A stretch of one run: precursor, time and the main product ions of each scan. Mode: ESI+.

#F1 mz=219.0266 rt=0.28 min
62.9822 5
80.9480 6
82.9450 100
90.9766 29
98.9754 10
116.9858 8
130.1228 9
134.9966 4
159.0506 23
162.0507 5
177.0609 18

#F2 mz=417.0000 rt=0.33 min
62.9820 4
80.9480 8
81.0246 2
199.9908 33
201.0078 3
219.0177 2
226.0447 3
255.0320 11
261.0276 8
269.0474 2
279.0376 3
291.0400 4
323.0211 8
337.0366 4
359.0440 7
381.0256 100
382.0277 3
389.0325 2

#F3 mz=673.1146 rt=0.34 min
132.0032 2
186.0219 2
199.9909 5
203.0765 4
204.0245 10
225.0550 3
236.7486 2
243.0650 4
269.0471 3
287.0548 11
303.2833 2
305.0649 5
315.0794 57
331.0448 35
337.0618 100
338.0660 4
359.0396 3
377.0872 2
381.0254 35
504.1802 2

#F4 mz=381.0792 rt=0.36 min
62.9821 9
80.9479 6
95.9347 2
132.0036 3
176.0656 3
199.9902 52
201.0141 2
219.0256 6
228.0216 2
255.0319 23
269.0467 7
309.0416 3
323.0197 13
337.0364 10
353.0271 2
381.0790 100

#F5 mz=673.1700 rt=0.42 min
50.9558 4
97.8739 5
165.9763 5
225.0543 8
243.0646 24
269.0439 7
287.0258 6
287.0540 47
299.7166 6
305.0653 6
331.0450 100
337.0605 8
399.9356 6

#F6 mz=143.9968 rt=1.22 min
84.9597 100
97.0076 12
102.9701 20
120.0235 30
120.9808 11
122.0191 33

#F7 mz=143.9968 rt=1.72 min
84.9598 100
97.0075 12
102.9702 22
120.0236 35
120.9809 13
122.0191 35

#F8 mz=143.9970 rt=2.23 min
84.9598 100
97.0077 14
102.9703 22
120.0236 48
120.9809 11
122.0193 55

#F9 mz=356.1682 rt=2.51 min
222.7679 3
306.1174 3
356.1698 100

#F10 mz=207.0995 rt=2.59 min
84.9598 100
102.9703 28
119.8802 6
120.9808 9
125.9865 12
134.8208 5
143.9968 44
149.0598 11
162.0070 6
207.0987 68

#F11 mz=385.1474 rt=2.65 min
56.0737 3
201.0080 4
220.1333 28
221.1355 4
308.2676 4
341.9753 4
385.1475 100

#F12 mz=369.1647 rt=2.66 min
66.9345 5
67.9027 5
204.1384 26
257.2093 7
295.8812 6
309.1303 100

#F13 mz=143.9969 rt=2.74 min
56.9652 4
78.9972 5
84.9598 100
97.0076 22
102.9702 28
120.0235 54
120.9806 13
121.9659 4
122.0192 72

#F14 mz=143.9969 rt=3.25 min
56.9653 2
60.9580 5
78.9972 4
79.0180 13
84.9598 100
88.0230 9
97.0076 25
102.9702 25
120.0236 56
120.9806 13
121.9658 4
122.0192 90

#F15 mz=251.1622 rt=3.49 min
89.0596 4
180.9782 5
229.0733 6
251.1616 100

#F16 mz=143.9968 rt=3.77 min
56.9652 5
60.9581 5
78.9972 3
79.0180 34
84.9597 100
88.0232 27
97.0074 21
97.0283 2
102.0126 2
102.9702 25
120.0235 42
120.9810 8
121.9661 9
122.0191 85

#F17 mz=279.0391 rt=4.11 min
80.9479 100
233.9270 18
246.1844 31
279.0394 82

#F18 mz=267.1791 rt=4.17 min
83.0216 13
99.0805 3
128.8275 3
207.1473 21
220.9059 3
267.1787 100

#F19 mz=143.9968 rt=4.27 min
56.9652 7
60.9581 6
70.0126 2
79.0180 36
84.9597 100
88.0232 32
97.0075 20
102.9701 25
120.0236 41
120.9808 10
121.9661 16
122.0191 90

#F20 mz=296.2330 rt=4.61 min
53.9327 2
57.0703 3
84.1106 3
84.9598 11
95.0848 2
109.1010 2
114.0661 100
158.9274 3
176.9382 6
182.1719 2
186.9220 5
194.9485 3
204.9337 16
214.9171 6
222.9440 4
232.9281 48
250.9377 26
296.2324 35

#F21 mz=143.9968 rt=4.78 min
56.9652 6
60.9580 8
62.9294 17
70.0128 7
79.0180 39
84.9597 83
88.0231 31
97.0078 12
100.0413 2
102.9702 22
103.9555 11
120.0236 27
120.9648 8
120.9809 11
121.9661 89
122.0191 100

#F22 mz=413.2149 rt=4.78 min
51.9044 5
66.9326 6
95.0855 6
146.0387 7
159.1171 8
299.3194 6
381.2754 6
395.3688 14
413.2145 100

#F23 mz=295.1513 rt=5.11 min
109.1014 5
109.8615 4
134.9735 4
141.8435 5
146.9255 5
277.2151 10
288.8822 4
295.1513 100

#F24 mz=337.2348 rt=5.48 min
80.9481 8
128.0452 5
139.0950 5
188.8767 5
261.0221 5
337.2333 100

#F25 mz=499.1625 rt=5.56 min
56.9652 8
98.9751 45
116.9861 28
119.0851 8
124.9912 10
134.9964 9
143.0015 100
161.0119 73
173.0123 6
185.0121 45
203.0225 21
209.0483 7
221.0499 5
233.0478 7
251.0591 32
259.0635 12
277.0758 26
368.4209 6
453.1606 20
456.5512 5
471.1700 27
499.1609 37

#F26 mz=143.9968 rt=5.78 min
56.9653 14
60.9580 9
61.9280 2
62.9293 15
70.0130 12
79.0180 81
84.9597 61
85.0284 2
86.0601 2
88.0231 58
97.0075 7
97.0286 3
102.9702 12
103.9556 8
120.0234 12
120.9648 7
120.9808 8
121.9661 100
122.0191 54
134.0126 3

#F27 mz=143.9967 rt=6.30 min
56.9652 8
60.9581 9
62.9294 15
70.0128 7
79.0180 63
84.9598 36
88.0231 54
97.0075 3
97.0282 3
102.0915 2
102.9701 10
103.9552 3
120.0234 9
120.9649 8
120.9804 5
121.9661 100
122.0191 22

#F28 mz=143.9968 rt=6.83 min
56.9652 11
60.9581 3
61.9282 2
62.9296 16
70.0128 10
79.0180 79
84.9597 22
88.0231 53
88.0756 2
97.0075 2
102.9702 4
103.9555 11
120.0234 3
120.9649 10
120.9807 3
121.9661 100
122.0190 11

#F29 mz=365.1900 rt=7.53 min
72.9376 4
80.9480 3
90.9478 3
120.0442 3
138.1715 3
230.1892 3
279.1047 12
280.1041 3
281.1182 25
283.1349 7
299.1298 32
301.1452 100
319.1559 86
320.1613 6
337.1671 7

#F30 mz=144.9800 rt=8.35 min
62.9295 20
103.9554 10
120.9648 3
121.9661 100
144.9821 4

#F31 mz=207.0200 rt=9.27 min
115.9640 100
116.9715 4
133.9746 43
156.9908 4
165.1133 5
165.9911 7
184.0013 10

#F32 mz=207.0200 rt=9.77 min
102.9562 2
115.9640 100
116.9727 4
133.9745 39
138.9801 2
156.9904 5
165.9912 6
184.0016 13

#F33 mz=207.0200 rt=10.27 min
115.9641 100
116.9722 6
133.9746 36
156.9907 3
165.9911 8
184.0015 12

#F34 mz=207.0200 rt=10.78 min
115.9640 100
116.9723 5
133.9745 38
156.9903 4
165.9907 6
184.0013 11

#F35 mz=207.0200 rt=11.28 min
115.9640 100
116.9726 6
133.9745 38
156.9910 5
165.9906 6
184.0014 13

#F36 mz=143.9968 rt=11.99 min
56.9652 16
60.9581 12
61.9282 5
62.9294 18
70.0128 12
79.0180 91
84.9598 95
88.0231 61
97.0076 6
97.0284 4
102.9701 24
103.9555 8
116.0017 3
116.9718 4
118.9672 4
119.9683 3
120.0236 9
120.9649 26
120.9804 12
121.9661 100
122.0191 41
134.0123 4

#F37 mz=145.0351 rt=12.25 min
62.9294 8
78.9972 2
84.9597 14
97.0076 10
102.9702 3
103.9551 3
104.0085 2
121.9661 35
122.0191 100

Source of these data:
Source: Homo sapiens
MS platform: Q Exactive
Sample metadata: method: C18 positive mode Q Exactive; extract: methanol-water (4:1); clinical group: sleep deprivation; sampling clock time: 5:20; material: blood plasma; time: Visit1
Title: ONR Primary - Human-Plasma
MassIVE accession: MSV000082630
